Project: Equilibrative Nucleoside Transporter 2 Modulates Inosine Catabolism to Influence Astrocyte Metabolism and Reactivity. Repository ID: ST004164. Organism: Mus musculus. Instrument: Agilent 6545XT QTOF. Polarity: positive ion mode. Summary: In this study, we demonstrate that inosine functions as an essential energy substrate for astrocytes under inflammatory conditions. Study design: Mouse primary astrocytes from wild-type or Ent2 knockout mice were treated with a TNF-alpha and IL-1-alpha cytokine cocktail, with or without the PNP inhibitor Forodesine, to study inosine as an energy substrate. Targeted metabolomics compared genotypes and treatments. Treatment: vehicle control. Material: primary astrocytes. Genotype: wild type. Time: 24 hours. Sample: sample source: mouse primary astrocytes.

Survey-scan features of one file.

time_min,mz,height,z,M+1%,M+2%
6.82,100.076,9.8e2,-,-,-
6.82,154.086,3.0e2,-,-,-
6.83,262.177,1.0e3,-,-,-
6.83,117.102,8.1e2,-,-,-
6.83,142.031,4.2e2,-,-,-
6.83,140.125,2.7e2,-,-,-
6.84,142.947,2.8e2,-,-,-
6.85,425.362,4.0e2,-,-,-
6.85,291.184,3.9e2,-,-,-
6.85,325.160,3.4e2,-,-,-
6.85,121.040,2.9e2,-,-,-
6.86,123.054,3.2e2,-,-,-
6.87,263.171,4.0e2,-,-,-
6.88,244.148,3.6e2,-,-,-
6.88,199.132,2.5e2,-,-,-
6.89,159.168,9.3e2,-,-,-
6.89,108.080,3.6e2,-,-,-
6.90,147.169,3.7e2,-,-,-
6.92,375.098,3.2e2,-,-,-
6.93,337.141,2.6e2,-,-,-
6.94,157.169,3.6e2,-,-,-
6.95,156.140,3.8e2,-,-,-
6.95,99.099,3.8e2,-,-,-
6.95,123.055,3.1e2,-,-,-
6.95,155.107,2.8e2,-,-,-
6.95,180.102,2.5e2,-,-,-
6.97,187.143,4.8e2,-,-,-
6.98,358.252,1.0e3,-,-,-
7.00,124.086,3.5e2,-,-,-
7.00,205.035,3.5e2,-,-,-
7.00,140.126,3.4e2,-,-,-
7.00,183.102,3.1e2,-,-,-
7.00,170.118,2.7e2,-,-,-
7.01,107.086,3.7e2,-,-,-
7.03,110.096,7.9e2,-,-,-
7.03,121.064,4.0e2,-,-,-
7.05,725.004,5.3e2,3,128,-
7.05,85.065,2.8e2,-,-,-
7.06,182.081,3.9e2,-,-,-
7.08,216.226,1.2e3,-,-,-
7.08,158.118,4.1e2,-,-,-
7.08,251.982,3.5e2,-,-,-
7.08,391.284,3.0e2,-,-,-
7.09,281.048,3.2e2,-,-,-
7.09,142.142,3.2e2,-,-,-
7.10,320.873,2.5e2,-,-,-
7.10,111.080,6.0e2,-,-,-
7.10,94.065,3.4e2,-,-,-
7.12,109.064,4.3e2,-,-,-
7.13,124.086,3.1e2,-,-,-
7.14,112.076,4.0e2,-,-,-
7.14,165.054,3.6e2,-,-,-
7.14,99.099,3.1e2,-,-,-
7.14,202.105,2.8e2,-,-,-
7.17,170.118,3.5e2,-,-,-
7.18,203.223,1.0e3,-,-,-
7.18,139.075,4.7e2,-,-,-
7.18,108.080,3.4e2,-,-,-
7.18,157.169,3.3e2,-,-,-
7.19,147.169,3.3e2,-,-,-
7.20,119.087,3.9e2,-,-,-
7.21,121.040,3.7e2,-,-,-
7.21,140.126,3.5e2,-,-,-
7.21,726.365,3.4e2,-,-,-
7.22,370.252,3.6e2,-,-,-
7.23,237.195,3.3e2,-,-,-
7.24,128.126,3.2e2,-,-,-
7.25,250.987,5.1e2,-,-,-
7.25,337.142,2.9e2,-,-,-
7.25,198.197,7.5e2,-,-,-
7.25,142.122,3.4e2,-,-,-
7.25,391.284,2.9e2,-,-,-
7.28,142.142,3.4e2,-,-,-
7.29,123.055,2.8e2,-,-,-
7.29,139.094,2.8e2,-,-,-
7.30,84.045,3.9e2,-,-,-
7.30,235.060,2.4e2,-,-,-
7.30,172.181,3.0e2,-,-,-
7.30,429.239,2.9e2,-,-,-
7.33,200.094,6.4e2,-,-,-
7.34,109.064,4.8e2,-,-,-
7.34,299.206,4.8e2,-,-,-
7.35,156.961,3.1e2,-,-,-
7.35,130.142,4.2e2,-,-,-
7.35,112.076,3.5e2,-,-,-
7.35,447.343,3.1e2,-,-,-
7.37,108.080,2.8e2,-,-,-
7.38,95.060,3.8e2,-,-,-
7.38,202.105,2.9e2,-,-,-
7.39,137.097,3.5e2,-,-,-
7.39,195.138,2.9e2,-,-,-
7.40,125.071,3.5e2,-,-,-
7.40,132.077,2.9e2,-,-,-
7.40,205.035,3.9e2,-,-,-
7.41,156.139,3.6e2,-,-,-
7.43,195.122,3.4e2,-,-,-
7.43,143.118,3.3e2,-,-,-
7.44,988.512,4.3e2,-,-,-
7.44,987.910,3.6e2,-,-,-
7.44,172.181,2.7e2,-,-,-
7.45,706.083,1.1e3,-,-,-
7.45,706.512,4.9e2,-,-,-
7.45,618.074,8.7e2,-,-,-
7.45,706.227,8.2e2,-,-,-
7.45,617.949,8.2e2,-,-,-
7.45,823.594,8.0e2,-,-,-
7.45,705.940,6.7e2,-,-,-
7.45,988.111,5.1e2,-,-,-
7.45,124.076,4.9e2,-,-,-
7.45,164.929,3.5e2,-,-,-
7.46,706.369,7.3e2,-,-,-
7.46,618.199,6.1e2,-,-,-
7.46,823.428,6.0e2,3,140,-
7.46,823.929,5.7e2,-,-,-
7.46,988.312,5.0e2,-,-,-
7.46,115.076,3.7e2,-,-,-
7.47,617.824,5.6e2,2,98,-
7.47,142.122,3.4e2,-,-,-
7.47,107.086,3.1e2,-,-,-
7.48,123.117,3.1e2,-,-,-
7.49,337.141,2.6e2,-,-,-
7.50,427.376,4.0e2,-,-,-
7.50,156.961,2.7e2,-,-,-
7.51,111.080,5.7e2,-,-,-
7.51,156.140,3.6e2,-,-,-
7.51,123.054,3.6e2,-,-,-
7.51,112.076,3.4e2,-,-,-
7.51,180.904,3.4e2,-,-,-
7.51,195.138,3.1e2,-,-,-
7.53,153.138,5.1e2,-,-,-
7.54,139.051,7.6e2,-,-,-
7.54,99.099,3.0e2,-,-,-
7.59,337.141,3.2e2,-,-,-
7.60,552.396,4.1e2,-,-,-
7.60,137.097,4.0e2,-,-,-
7.60,716.218,6.1e2,-,-,-
7.61,713.505,1.1e3,-,-,-
7.61,858.247,8.4e2,3,104,-
7.61,1030.093,7.5e2,-,-,-
7.61,1030.294,5.8e2,-,-,-
7.61,626.815,5.7e2,-,-,-
7.61,716.075,5.5e2,-,-,-
7.61,205.035,5.1e2,-,-,-
7.61,715.793,4.7e2,-,-,-
7.61,715.934,4.2e2,-,-,-
7.61,715.214,4.2e2,-,-,-
7.61,862.747,3.4e2,-,-,-
7.61,727.082,3.2e2,-,-,-
7.61,375.097,3.1e2,-,-,-
7.62,721.360,1.1e3,-,-,-
7.62,623.942,1.0e3,2,65,-
7.62,1241.376,1.0e3,2,117,-
7.62,720.932,9.6e2,-,-,-
7.62,1001.295,9.3e2,1,85,-
7.62,841.084,8.9e2,3,77,-
7.62,1242.127,8.8e2,-,-,-
7.62,713.648,8.8e2,-,-,-
7.62,621.946,8.7e2,-,-,-
7.62,1001.497,8.7e2,1,97,-
7.62,1001.093,8.5e2,1,89,-
7.62,736.213,8.1e2,-,-,-
7.62,735.928,7.9e2,-,-,-
7.62,1029.892,7.0e2,-,-,-
7.62,724.645,6.9e2,-,-,-
7.62,735.785,6.7e2,-,-,-
7.62,712.788,6.7e2,-,-,-
7.62,831.416,6.7e2,-,-,-
7.62,1013.494,6.2e2,1,61,-
7.62,716.360,5.9e2,-,-,-
7.62,721.504,5.9e2,-,-,-
7.62,1001.697,5.8e2,1,93,-
7.62,835.254,5.7e2,-,-,-
7.62,1005.493,5.6e2,-,-,-
7.62,1029.693,5.5e2,-,-,-
7.62,840.918,5.4e2,3,129,-
7.62,1014.296,5.2e2,-,-,-
7.62,834.414,5.1e2,3,99,-
7.62,724.215,4.7e2,-,-,-
7.62,736.357,4.7e2,-,-,-
7.62,1005.695,4.6e2,-,-,-
7.62,727.224,4.6e2,-,-,-
7.62,844.582,4.6e2,3,111,-
7.62,1013.896,4.6e2,-,-,-
7.62,624.569,4.2e2,-,-,-
7.62,834.245,4.1e2,3,138,-
7.62,1241.124,4.0e2,-,-,-
7.62,1005.297,3.7e2,-,-,-
7.63,721.074,1.1e3,-,-,-
7.63,721.217,9.8e2,-,-,-
7.63,858.413,8.2e2,3,82,-
7.63,1000.895,7.5e2,1,77,58
7.63,715.500,6.9e2,-,-,-
7.63,1013.695,6.9e2,-,-,-
7.63,715.646,6.9e2,-,-,-
7.63,724.788,5.9e2,-,-,-
7.63,1014.098,5.0e2,-,-,-
7.63,844.748,5.0e2,3,119,-
7.63,724.359,4.8e2,-,-,-
7.63,623.816,4.8e2,-,-,-
7.63,1013.296,4.4e2,-,-,-
7.63,724.931,3.9e2,-,-,-
7.64,736.072,5.9e2,-,-,-
7.64,724.504,5.6e2,-,-,-
7.64,715.356,5.3e2,-,-,-
7.64,156.961,4.7e2,-,-,-
7.64,1030.494,4.4e2,-,-,-
7.64,779.426,3.1e2,-,-,-
7.64,111.044,3.1e2,-,-,-
7.65,391.284,3.7e2,-,-,-
7.65,138.951,3.3e2,-,-,-
7.65,235.060,3.5e2,-,-,-
7.65,142.142,3.3e2,-,-,-
7.65,413.265,3.3e2,-,-,-
7.65,223.044,3.1e2,-,-,-
7.65,156.139,2.8e2,-,-,-
7.66,952.408,3.2e2,-,-,-
7.67,111.080,4.2e2,-,-,-
7.67,157.169,3.4e2,-,-,-
7.68,124.076,4.2e2,-,-,-
7.70,195.138,3.1e2,-,-,-
7.71,95.060,3.4e2,-,-,-
7.71,119.087,3.4e2,-,-,-
7.71,130.086,2.8e2,-,-,-
7.72,206.152,1.2e3,-,-,-
7.72,246.181,4.4e2,-,-,-
7.72,200.095,2.5e2,-,-,-
7.74,712.363,9.5e2,-,-,-
7.74,712.075,6.4e2,-,-,-
7.74,712.506,5.6e2,-,-,-
7.74,830.586,3.8e2,3,143,-
7.74,831.087,3.7e2,-,-,-
7.74,115.076,3.6e2,-,-,-
7.74,94.065,3.1e2,-,-,-
7.75,712.219,8.5e2,-,-,-
7.75,830.754,5.1e2,-,-,-
7.75,623.319,3.2e2,-,-,-
7.75,712.648,4.7e2,-,-,-
7.75,84.045,4.3e2,-,-,-
7.75,99.100,3.6e2,-,-,-
7.76,337.141,2.8e2,-,-,-
7.78,96.080,8.4e2,-,-,-
7.78,206.653,4.9e2,-,-,-
7.78,142.122,2.9e2,-,-,-
7.79,152.070,4.6e2,-,-,-
7.80,130.142,3.3e2,-,-,-
7.80,73.085,4.4e2,-,-,-
7.81,195.138,3.3e2,-,-,-
7.82,425.362,4.1e2,-,-,-
7.82,251.982,3.8e2,-,-,-
7.82,137.097,3.4e2,-,-,-
7.82,123.117,3.3e2,-,-,-
7.83,375.097,3.1e2,-,-,-
7.84,108.080,3.1e2,-,-,-
7.85,413.265,3.6e2,-,-,-
7.85,119.087,3.1e2,-,-,-
7.86,109.065,4.1e2,-,-,-
7.88,128.125,3.2e2,-,-,-
7.89,337.141,3.0e2,-,-,-
7.90,107.086,4.0e2,-,-,-
7.90,111.044,3.4e2,-,-,-
7.92,122.096,5.2e2,-,-,-
7.92,142.122,3.1e2,-,-,-
7.94,195.122,2.9e2,-,-,-
7.94,136.062,4.4e2,-,-,-
7.94,115.076,3.3e2,-,-,-
7.94,427.376,3.0e2,-,-,-
7.95,235.060,3.8e2,-,-,-
7.97,142.142,2.9e2,-,-,-
7.98,109.064,5.7e2,-,-,-
7.98,153.138,3.8e2,-,-,-
7.98,108.044,2.6e2,-,-,-
8.00,779.975,5.9e2,-,-,-
8.00,111.080,5.8e2,-,-,-
8.02,954.964,6.8e2,-,-,-
8.03,955.076,6.7e2,-,-,-
8.03,781.518,6.1e2,-,-,-
8.03,779.246,4.5e2,-,-,-
8.03,955.299,4.1e2,-,-,-
8.03,195.138,2.9e2,-,-,-
8.04,955.187,5.0e2,-,-,-
8.04,715.061,4.1e2,-,-,-
8.04,202.105,3.0e2,-,-,-
8.04,156.961,3.0e2,-,-,-
8.05,714.811,1.0e3,-,-,-
8.05,857.170,4.6e2,-,-,-
8.05,952.187,4.6e2,1,66,-
8.05,857.770,4.3e2,-,-,-
8.05,139.094,2.9e2,-,-,-
8.06,781.701,5.5e2,-,-,-
8.06,108.044,2.8e2,-,-,-
8.07,714.728,1.1e3,-,-,-
8.07,137.096,3.4e2,-,-,-
8.08,153.138,4.3e2,-,-,-
8.09,952.298,1.0e3,-,-,-
8.09,857.471,9.3e2,-,-,-
8.09,1071.585,5.2e2,-,-,-
8.09,251.982,3.8e2,-,-,-
8.09,780.064,4.7e2,-,-,-
8.10,714.894,8.6e2,-,-,-
8.10,857.672,5.7e2,-,-,-
8.10,716.641,4.2e2,-,-,-
8.10,337.141,3.0e2,-,-,-
8.11,779.885,9.6e2,-,-,-
8.11,781.791,4.3e2,-,-,-
8.11,375.097,3.1e2,-,-,-
8.11,99.099,2.8e2,-,-,-
8.11,157.170,2.7e2,-,-,-
8.12,1071.335,4.3e2,-,-,-
8.13,195.122,2.9e2,-,-,-
8.14,714.476,7.3e2,2,88,-
8.14,1071.460,5.4e2,-,-,-
8.14,714.560,1.0e3,-,-,-
8.14,857.271,7.8e2,-,-,-
8.14,200.094,3.2e2,-,-,-
8.15,779.338,1.0e3,-,-,-
8.15,781.609,5.4e2,-,-,-
8.15,781.426,4.6e2,-,-,-
8.15,391.283,3.0e2,-,-,-
8.16,955.297,6.4e2,-,-,-
8.16,819.148,4.3e2,-,-,-
8.16,108.080,3.4e2,-,-,-
8.17,123.055,3.3e2,-,-,-
8.18,909.828,5.1e2,-,-,-
8.18,153.138,4.9e2,-,-,-
8.19,857.371,9.2e2,-,-,-
8.19,953.078,6.2e2,-,-,-
8.19,909.940,4.0e2,-,-,-
8.19,910.162,3.7e2,-,-,-
8.19,910.051,4.9e2,-,-,-
8.20,857.571,7.3e2,-,-,-
8.20,954.852,5.4e2,-,-,-
8.20,819.047,4.9e2,-,-,-
8.20,114.091,3.4e2,-,-,-
8.20,427.376,2.9e2,-,-,-
8.21,183.102,3.4e2,-,-,-
8.21,223.045,3.0e2,-,-,-
8.24,952.967,8.4e2,-,-,-
8.24,320.872,2.5e2,-,-,-
8.24,119.087,4.2e2,-,-,-
8.24,73.085,3.0e2,-,-,-
8.25,142.122,3.2e2,-,-,-
8.25,115.076,3.1e2,-,-,-
8.26,182.081,3.3e2,-,-,-
8.26,202.106,2.9e2,-,-,-
8.27,137.097,4.0e2,-,-,-
8.27,125.071,3.8e2,-,-,-
8.28,165.054,2.7e2,-,-,-
8.29,195.137,3.2e2,-,-,-
8.29,95.060,3.1e2,-,-,-
8.29,337.141,2.6e2,-,-,-
8.30,661.614,3.5e2,-,-,-
8.31,992.321,5.6e2,-,-,-
8.31,320.873,3.0e2,-,-,-
8.32,129.102,4.3e2,-,-,-
8.32,779.976,3.1e2,-,-,-
8.32,661.817,3.1e2,-,-,-
8.33,902.019,7.2e2,-,-,-
8.33,826.936,7.1e2,-,-,-
8.33,992.420,5.6e2,-,-,-
8.33,123.055,3.4e2,-,-,-
8.33,121.064,3.0e2,-,-,-
8.33,391.283,2.9e2,-,-,-
8.34,991.819,5.3e2,-,-,-
8.34,902.200,5.1e2,-,-,-
8.34,661.747,4.7e2,-,-,-
8.34,108.044,2.9e2,-,-,-
8.34,992.019,7.3e2,-,-,-
8.35,901.745,4.6e2,-,-,-
8.35,763.558,4.5e2,-,-,-
8.35,115.076,3.0e2,-,-,-
8.35,447.344,3.0e2,-,-,-
8.36,991.919,8.0e2,-,-,-
8.36,991.719,4.2e2,2,171,-
8.36,763.477,3.5e2,-,-,-
8.37,826.851,6.0e2,-,-,-
8.37,994.320,3.2e2,-,-,-
8.37,170.117,2.8e2,-,-,-
8.38,901.838,6.0e2,-,-,-
8.38,55.054,4.3e2,-,-,-
8.38,902.294,3.2e2,-,-,-
8.38,182.081,2.9e2,-,-,-
8.39,992.120,7.3e2,-,-,-
8.39,826.767,5.4e2,-,-,-
8.39,708.803,3.6e2,-,-,-
8.39,337.142,2.6e2,-,-,-
8.41,115.076,3.7e2,-,-,-
8.42,763.246,3.9e2,-,-,-
8.42,763.324,3.4e2,-,-,-
8.42,142.142,2.8e2,-,-,-
8.44,901.929,9.7e2,-,-,-
8.44,902.110,5.2e2,-,-,-
8.44,143.117,3.2e2,-,-,-
8.44,130.141,3.0e2,-,-,-
8.44,123.116,2.7e2,-,-,-
8.45,109.064,5.3e2,-,-,-
8.45,79.054,5.1e2,-,-,-
8.45,708.872,4.8e2,-,-,-
8.45,826.684,4.6e2,3,127,-
8.45,195.122,3.7e2,-,-,-
8.46,108.044,3.7e2,-,-,-
